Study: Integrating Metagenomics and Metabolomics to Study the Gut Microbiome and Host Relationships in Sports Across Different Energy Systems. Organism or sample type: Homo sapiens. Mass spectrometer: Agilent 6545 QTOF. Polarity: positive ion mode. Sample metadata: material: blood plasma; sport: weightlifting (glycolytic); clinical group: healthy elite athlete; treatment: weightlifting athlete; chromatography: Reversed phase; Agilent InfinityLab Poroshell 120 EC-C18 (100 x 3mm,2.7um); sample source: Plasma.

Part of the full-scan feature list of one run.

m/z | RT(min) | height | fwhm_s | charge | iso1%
433.369 | 15.81 | 2.8e4 | 5 | 1 | 25
491.372 | 15.81 | 1.6e4 | 5 | 1 | 39
415.358 | 15.81 | 1.5e4 | 4 | 1 | 26
451.379 | 15.81 | 1.1e4 | 4 | 1 | 30
339.382 | 15.88 | 1.0e4 | 10 | - | -
521.421 | 15.90 | 7.5e4 | 8 | 1 | 34
503.411 | 15.90 | 2.0e4 | 7 | 1 | 34
780.554 | 15.91 | 5.9e5 | 6 | 1 | 44
806.572 | 15.91 | 3.6e5 | 90 | 1 | 47
828.553 | 15.91 | 5.4e4 | 6 | 1 | 51
561.414 | 15.91 | 2.4e4 | 8 | 1 | 31
816.590 | 15.91 | 1.3e4 | 6 | - | -
797.589 | 15.91 | 1.1e4 | 11 | - | -
313.167 | 15.91 | 1.0e4 | 4 | - | -
801.554 | 15.93 | 6.7e4 | 8 | 1 | 60
406.330 | 15.93 | 4.7e4 | 8 | 1 | 29
219.175 | 15.93 | 2.8e4 | 8 | 1 | 17
338.343 | 15.95 | 5.1e5 | 9 | 1 | 23
321.316 | 15.95 | 1.4e4 | 9 | - | -
384.348 | 15.95 | 1.1e4 | 10 | 1 | 34
540.500 | 15.98 | 1.2e4 | 5 | 1 | 32
797.610 | 15.98 | 1.1e4 | 5 | - | -
563.429 | 16.00 | 4.9e4 | 4 | 1 | 38
281.248 | 16.00 | 4.3e4 | 5 | 1 | 18
207.175 | 16.00 | 1.0e4 | 4 | - | -
317.270 | 16.00 | 1.0e4 | 4 | - | -
338.378 | 16.03 | 1.3e4 | 10 | - | -
696.652 | 16.03 | 1.2e4 | 21 | 1 | 53
813.682 | 16.08 | 1.4e4 | 206 | - | -
758.576 | 16.10 | 1.5e6 | 159 | - | -
469.390 | 16.10 | 3.0e4 | 4 | 1 | 33
577.483 | 16.10 | 1.7e4 | 6 | 1 | 45
523.437 | 16.11 | 1.4e4 | 5 | - | -
780.555 | 16.13 | 9.1e5 | 5 | 1 | 48
796.527 | 16.13 | 8.4e4 | 8 | 1 | 44
725.559 | 16.13 | 8.2e4 | 5 | 1 | 43
832.585 | 16.13 | 7.5e4 | 6 | 1 | 46
828.553 | 16.13 | 5.5e4 | 6 | 1 | 50
804.553 | 16.13 | 5.1e4 | 5 | 1 | 50
796.620 | 16.13 | 2.7e4 | 10 | 1 | 47
796.586 | 16.13 | 2.7e4 | 10 | 1 | 46
830.567 | 16.13 | 2.7e4 | 6 | 1 | 50
792.590 | 16.13 | 2.6e4 | 144 | 1 | 50
754.538 | 16.13 | 1.8e4 | 5 | 1 | 46
816.590 | 16.13 | 1.5e4 | 6 | 1 | 56
822.543 | 16.13 | 1.3e4 | 9 | 1 | 54
727.574 | 16.13 | 1.3e4 | 40 | 1 | 40
339.183 | 16.13 | 1.1e4 | 4 | - | -
491.372 | 16.13 | 9.7e3 | 6 | 1 | 35
810.602 | 16.14 | 2.4e5 | 120 | 1 | 49
758.672 | 16.14 | 1.8e5 | 76 | - | -
784.647 | 16.14 | 5.1e4 | 69 | 1 | 64
787.663 | 16.14 | 1.7e4 | 5 | - | -
745.559 | 16.14 | 1.4e4 | 68 | - | -
759.577 | 16.16 | 1.2e6 | 122 | - | -
785.590 | 16.16 | 2.3e5 | 146 | - | -
405.374 | 16.18 | 1.1e4 | 5 | 1 | 36
281.248 | 16.24 | 6.4e4 | 4 | 1 | 20
563.429 | 16.24 | 4.7e4 | 4 | 1 | 35
317.270 | 16.24 | 1.6e4 | 4 | - | -
299.259 | 16.24 | 1.5e4 | 4 | - | -
558.474 | 16.24 | 1.2e4 | 4 | 1 | 49
253.253 | 16.24 | 9.8e3 | 4 | - | -
744.556 | 16.26 | 2.7e4 | 50 | - | -
310.311 | 16.26 | 1.1e4 | 5 | - | -
518.370 | 16.28 | 1.5e4 | 4 | 1 | 29
381.301 | 16.28 | 1.1e4 | 4 | - | -
601.441 | 16.29 | 1.7e4 | 5 | 2 | 67
495.406 | 16.29 | 1.1e4 | 5 | 1 | 51
419.317 | 16.29 | 1.0e4 | 36 | - | -
523.437 | 16.31 | 1.2e4 | 5 | - | -
579.427 | 16.34 | 2.1e4 | 5 | 2 | 63
797.589 | 16.34 | 1.0e4 | 6 | - | -
811.667 | 16.36 | 3.0e4 | 120 | 1 | 61
557.414 | 16.41 | 1.7e4 | 5 | 2 | 57
772.588 | 16.43 | 2.4e4 | 136 | - | -
535.401 | 16.44 | 1.2e4 | 6 | 2 | 60
494.567 | 16.44 | 1.2e4 | 5 | - | -
730.540 | 16.47 | 4.0e4 | 44 | 1 | 49
513.388 | 16.47 | 9.6e3 | 5 | 2 | 60
647.514 | 16.49 | 1.8e4 | 14 | 1 | 43
523.437 | 16.51 | 1.6e4 | 5 | 1 | 35
336.326 | 16.51 | 1.3e4 | 5 | 1 | 26
640.589 | 16.52 | 4.5e4 | 6 | 1 | 40
810.662 | 16.52 | 2.7e4 | 10 | - | -
495.406 | 16.52 | 1.3e4 | 5 | - | -
406.330 | 16.52 | 1.1e4 | 7 | - | -
517.387 | 16.52 | 1.1e4 | 4 | - | -
577.484 | 16.54 | 1.6e4 | 5 | 1 | 43
341.307 | 16.54 | 9.7e3 | 4 | - | -
340.358 | 16.56 | 1.6e4 | 8 | 1 | 28
760.647 | 16.57 | 6.7e4 | 138 | - | -
666.605 | 16.57 | 1.3e4 | 8 | 1 | 49
610.579 | 16.57 | 1.3e4 | 5 | 1 | 43
563.429 | 16.59 | 2.9e4 | 5 | 1 | 29
797.613 | 16.59 | 1.1e4 | 6 | - | -
772.619 | 16.59 | 9.4e3 | 19 | - | -
760.584 | 16.61 | 6.3e5 | 143 | 1 | 34
484.343 | 16.61 | 1.2e4 | 4 | 1 | 34
505.426 | 16.61 | 1.1e4 | 5 | 1 | 34
